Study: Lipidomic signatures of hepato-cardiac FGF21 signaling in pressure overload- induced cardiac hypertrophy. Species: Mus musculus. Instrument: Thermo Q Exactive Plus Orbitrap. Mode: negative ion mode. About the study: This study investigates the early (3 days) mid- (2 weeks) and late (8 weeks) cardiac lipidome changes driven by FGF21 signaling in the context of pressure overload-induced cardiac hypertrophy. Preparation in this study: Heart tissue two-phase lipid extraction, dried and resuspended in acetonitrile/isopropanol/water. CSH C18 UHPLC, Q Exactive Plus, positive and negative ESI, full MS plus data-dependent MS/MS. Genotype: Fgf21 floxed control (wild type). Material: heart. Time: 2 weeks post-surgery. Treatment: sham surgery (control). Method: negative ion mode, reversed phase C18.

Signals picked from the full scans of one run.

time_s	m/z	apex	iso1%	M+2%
561	691.042	6.8e4	-	-
562	573.057	8.1e4	-	-
562	190.993	7.6e4	-	-
562	527.035	7.0e4	-	-
562	693.038	6.9e4	-	-
562	339.200	6.3e4	-	-
562	152.996	1.2e5	-	-
562	833.603	9.5e4	-	-
562	317.007	8.0e4	-	-
563	561.037	1.2e5	-	-
564	726.535	2.3e5	-	-
564	936.432	1.4e5	-	-
564	597.019	9.4e4	-	-
564	445.032	7.7e4	-	-
564	541.014	7.3e4	-	-
564	619.022	6.9e4	-	-
564	683.035	6.3e4	-	-
564	808.551	1.2e5	-	-
564	235.003	1.0e5	-	-
564	595.023	1.0e5	-	-
565	395.015	7.5e4	-	-
565	637.033	7.2e4	-	-
565	367.004	8.1e4	-	-
565	363.029	6.7e4	-	-
565	541.031	6.7e4	-	-
566	934.430	1.2e5	-	-
566	299.016	9.4e4	-	-
566	253.010	6.5e4	-	-
567	862.561	2.1e5	-	-
567	839.564	2.0e5	-	-
567	935.432	1.3e5	-	-
567	619.041	8.2e4	-	-
567	657.057	8.1e4	-	-
567	411.010	7.0e4	-	-
567	413.026	1.0e5	-	-
567	805.560	1.0e5	-	-
567	513.019	7.6e4	-	-
567	481.014	6.5e4	-	-
568	767.544	1.3e5	-	-
570	349.013	1.9e5	-	-
571	497.024	1.2e5	-	-
572	789.813	3.0e5	-	-
572	311.169	1.3e5	-	-
573	776.561	3.0e5	58	-
573	791.276	2.7e5	-	-
574	858.528	1.9e5	-	-
575	846.550	2.5e5	-	-
575	197.763	1.4e5	-	-
576	792.277	1.6e5	-	-
576	772.532	1.6e5	-	-
576	267.010	1.1e5	-	-
577	791.262	1.5e5	-	-
577	419.257	1.7e5	-	-
578	858.528	1.7e5	-	-
578	773.533	1.3e5	-	-
578	761.533	1.2e5	-	-
578	487.021	1.1e5	-	-
578	527.015	6.6e4	-	-
579	906.624	1.9e5	-	-
579	317.007	9.1e4	-	-
579	467.015	8.0e4	-	-
579	563.033	7.4e4	-	-
579	299.016	7.3e4	-	-
580	848.455	2.4e5	82	-
580	875.476	1.7e5	54	-
580	258.901	1.5e5	-	-
580	201.858	1.5e5	-	-
580	722.503	1.3e5	-	-
580	746.713	1.0e5	-	-
580	820.584	9.8e4	-	-
580	475.022	8.5e4	-	-
580	425.026	8.2e4	-	-
580	555.029	7.5e4	-	-
580	539.035	7.2e4	-	-
580	523.040	6.3e4	-	-
581	170.986	1.6e5	-	-
581	938.471	2.4e5	-	-
581	965.485	8.0e4	-	-
581	515.015	8.0e4	-	-
581	477.038	7.6e4	-	-
581	285.001	7.2e4	-	-
582	736.530	2.6e5	46	-
582	349.014	1.1e5	-	-
582	235.003	7.9e4	-	-
583	565.049	7.5e4	-	-
583	183.006	7.5e4	-	-
583	212.910	1.2e5	-	-
583	212.997	1.0e5	-	-
583	789.614	8.8e4	-	-
583	543.047	8.7e4	-	-
583	266.990	7.7e4	-	-
584	777.614	2.7e5	42	-
584	778.562	2.2e5	-	-
584	802.562	7.0e4	-	-
584	255.006	6.9e4	-	-
584	834.567	6.7e4	-	-
585	819.577	1.5e5	-	-
585	419.033	9.2e4	-	-
585	245.004	9.1e4	-	-
585	451.039	9.1e4	-	-
